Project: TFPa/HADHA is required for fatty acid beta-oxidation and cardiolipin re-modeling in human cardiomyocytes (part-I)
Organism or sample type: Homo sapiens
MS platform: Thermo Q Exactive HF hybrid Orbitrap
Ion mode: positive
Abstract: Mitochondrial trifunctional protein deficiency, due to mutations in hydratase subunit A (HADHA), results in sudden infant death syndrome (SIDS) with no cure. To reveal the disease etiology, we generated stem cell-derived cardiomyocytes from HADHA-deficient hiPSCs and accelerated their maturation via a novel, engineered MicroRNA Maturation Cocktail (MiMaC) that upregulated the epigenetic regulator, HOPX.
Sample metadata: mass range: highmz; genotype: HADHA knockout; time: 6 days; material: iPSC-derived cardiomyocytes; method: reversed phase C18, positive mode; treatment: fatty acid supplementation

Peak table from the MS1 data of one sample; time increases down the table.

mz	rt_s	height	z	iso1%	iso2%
1229.285	273	5.8e4	1	110	104
1405.919	273	5.7e4	2	173	-
1655.088	273	5.3e4	1	85	-
1258.812	273	5.2e4	2	119	-
1207.333	273	4.9e4	2	133	-
1219.699	273	4.9e4	1	65	-
1234.297	273	4.9e4	1	76	-
1639.073	273	4.6e4	-	-	-
1266.803	273	4.5e4	2	86	-
1606.089	273	4.5e4	-	-	-
1649.584	273	4.4e4	2	143	-
1697.076	273	4.4e4	1	84	110
1657.563	273	4.4e4	-	-	-
1644.576	273	4.3e4	2	268	-
1394.928	273	4.3e4	2	165	-
1984.876	273	4.2e4	1	83	-
1226.809	273	4.2e4	1	59	-
1964.325	273	4.2e4	-	-	-
1633.072	273	4.2e4	-	-	-
1987.314	273	4.1e4	-	-	-
1615.578	273	4.0e4	-	-	-
1652.559	273	3.9e4	1	77	-
1624.078	274	5.1e4	-	-	-
1636.569	274	4.1e4	2	122	-
1739.009	274	3.7e4	1	83	-
1687.072	274	5.7e4	1	87	-
1664.065	274	5.6e4	1	115	-
1719.983	274	4.8e4	-	-	-
1650.579	274	4.3e4	-	-	-
1712.975	274	4.0e4	1	117	105
1652.546	274	3.9e4	-	-	-
1664.555	274	3.7e4	2	174	-
1635.041	274	3.6e4	-	-	-
1229.777	274	1.4e5	1	75	-
1625.080	274	9.7e4	1	83	-
1232.296	274	7.3e4	2	93	-
1706.071	274	7.1e4	1	114	80
1593.594	274	5.7e4	-	-	-
1643.077	274	5.0e4	-	-	-
1704.050	274	4.9e4	-	-	-
1581.591	274	4.4e4	1	111	-
1654.566	274	4.0e4	1	58	-
1723.981	274	3.9e4	-	-	-
1413.899	274	3.7e4	1	87	-
1251.755	274	4.4e5	1	67	30
1684.093	274	1.1e5	1	85	-
1660.042	274	7.0e4	1	105	-
1598.567	274	6.9e4	-	-	-
1729.060	274	5.5e4	-	-	-
1641.073	274	4.9e4	-	-	-
1657.064	274	4.6e4	1	145	-
1630.556	274	4.5e4	-	-	-
1656.034	274	4.4e4	-	-	-
1616.035	275	2.3e5	1	97	-
1598.071	275	9.0e4	-	-	-
1619.059	275	8.6e4	1	76	-
1615.050	275	6.7e4	-	-	-
1590.583	275	5.7e4	-	-	-
1978.271	275	5.5e4	1	135	-
1608.564	275	5.0e4	2	137	-
1613.034	275	4.9e4	-	-	-
1210.295	275	4.4e4	-	-	-
1632.051	275	3.8e4	-	-	-
1594.052	275	3.0e5	1	107	69
1547.087	275	2.7e5	1	92	47
1569.058	275	1.6e5	1	128	-
1591.046	275	9.4e4	-	-	-
1957.308	275	5.9e4	-	-	-
1522.580	276	2.0e5	-	-	-
1546.079	276	1.7e5	-	-	-
1527.059	276	1.5e5	1	135	78
1615.154	276	9.8e4	-	-	-
1553.079	276	3.6e5	1	87	63
1505.082	276	3.5e5	1	135	-
1517.060	276	3.3e5	1	56	-
1520.072	276	3.0e5	1	108	-
1499.085	276	2.3e5	-	-	-
1502.592	276	2.0e5	1	65	-
1873.862	276	2.0e5	2	113	-
1852.377	276	1.8e5	2	133	-
1866.870	276	1.8e5	-	-	-
1491.596	276	1.8e5	2	130	-
1511.589	276	1.7e5	1	76	-
1422.110	276	1.5e5	-	-	-
1506.577	276	1.5e5	-	-	-
1501.587	276	1.4e5	-	-	-
1875.873	276	1.3e5	1	92	-
1855.873	276	1.3e5	1	94	106
1542.055	276	1.2e5	-	-	-
1867.367	276	1.1e5	-	-	-
1862.359	276	1.1e5	2	148	-
1879.852	276	1.1e5	1	114	-
1500.593	276	7.4e4	-	-	-
1441.070	276	4.2e5	1	128	69
1464.119	276	3.2e5	2	176	-
1823.878	276	2.5e5	1	89	68
1480.582	276	1.5e5	-	-	-
1840.375	276	1.4e5	-	-	-
1844.372	276	1.2e5	-	-	-
1846.373	276	9.5e4	2	140	-
1878.360	276	8.2e4	1	142	-
1908.857	276	7.8e4	-	-	-
1768.415	277	3.6e5	2	183	-
1406.402	277	3.2e5	1	95	-
1826.386	277	2.9e5	2	164	-
1462.606	277	2.8e5	-	-	-
1452.111	277	2.7e5	-	-	-
1822.381	277	2.6e5	-	-	-
1815.385	277	2.6e5	2	186	-
1425.120	277	2.5e5	2	169	-
1784.407	277	2.3e5	1	86	-
1824.380	277	2.2e5	1	67	-
1498.116	277	2.2e5	-	-	-
1832.378	277	2.2e5	1	75	-
1459.328	277	2.1e5	1	92	-
1803.890	277	2.1e5	-	-	-
1558.138	277	2.0e5	-	-	-
1432.600	277	2.0e5	-	-	-
1830.887	277	1.7e5	1	108	-
1821.375	277	1.4e5	-	-	-
1842.382	277	1.4e5	2	135	-
1793.889	277	1.3e5	1	140	-
1490.595	277	1.1e5	-	-	-
1802.891	277	1.0e5	-	-	-
1798.884	277	1.0e5	2	145	-
1443.620	277	4.2e5	2	210	-
1777.403	277	4.1e5	1	42	-
1795.411	277	2.9e5	2	115	-
1446.105	277	2.8e5	-	-	-
1481.594	277	2.7e5	-	-	-
1757.422	277	2.7e5	2	182	-
1777.905	277	2.1e5	1	49	-
1804.398	277	2.1e5	2	207	-
1467.614	277	1.8e5	1	122	74
1787.895	277	1.6e5	1	64	-
1871.874	277	1.4e5	-	-	-
1869.369	277	1.3e5	1	103	-
1897.841	278	1.7e5	-	-	-
1441.606	278	1.5e5	1	133	-
1847.874	278	1.4e5	1	111	-
1493.115	279	3.8e5	1	93	50
1516.103	279	3.1e5	-	-	-
1470.603	279	2.8e5	2	150	-
1452.612	279	2.6e5	1	38	-
1820.881	279	2.3e5	1	99	108
1785.903	279	2.1e5	-	-	-
1823.382	279	1.9e5	-	-	-
1850.375	279	1.5e5	1	78	-
1463.606	279	1.5e5	-	-	-
1451.601	279	1.5e5	-	-	-
1831.387	279	1.4e5	-	-	-
1424.150	279	1.3e5	-	-	-
1861.373	279	1.3e5	-	-	-
1917.838	279	1.3e5	-	-	-
1447.598	279	1.3e5	1	132	-
1880.370	279	1.2e5	-	-	-
1844.878	279	1.1e5	2	119	-
1515.583	279	9.3e4	-	-	-
1915.834	279	5.6e4	-	-	-
1612.114	279	3.2e5	1	91	68
1483.598	279	2.4e5	1	70	76
1482.604	279	1.5e5	-	-	-
1869.876	279	1.2e5	-	-	-
1841.377	279	1.2e5	-	-	-
1592.130	279	1.2e5	-	-	-
1854.874	279	1.1e5	-	-	-
1508.587	279	9.8e4	1	101	-
1586.099	279	3.4e5	1	71	-
1549.087	279	2.3e5	-	-	-
1546.085	279	1.9e5	-	-	-
1558.060	279	1.7e5	1	110	-
1518.597	279	1.6e5	-	-	-
1493.592	279	1.5e5	2	234	-
1478.591	279	1.4e5	1	55	-
1636.107	279	1.3e5	-	-	-
1496.590	279	1.3e5	1	89	80
1532.608	279	1.2e5	-	-	-
1634.094	279	1.2e5	-	-	-
1504.588	279	1.1e5	-	-	-
1859.870	279	1.1e5	-	-	-
1882.883	279	1.1e5	-	-	-
1523.583	279	1.1e5	-	-	-
1500.590	279	9.9e4	-	-	-
1517.581	279	9.7e4	-	-	-
1872.881	279	9.0e4	1	124	-
1905.849	279	8.6e4	-	-	-
1891.851	279	8.3e4	-	-	-
1506.582	279	8.2e4	1	142	-
1877.858	279	7.1e4	-	-	-
1885.858	279	6.9e4	1	101	-
1901.854	279	5.9e4	-	-	-
1789.906	279	5.9e4	-	-	-
1536.070	280	3.2e5	-	-	-
1511.141	280	2.8e5	-	-	-
1526.105	280	2.1e5	1	82	73
1542.054	280	2.0e5	-	-	-
1560.091	280	1.8e5	1	103	-
1511.050	280	1.7e5	-	-	-
1608.076	280	1.7e5	1	90	56
1519.084	280	1.3e5	-	-	-
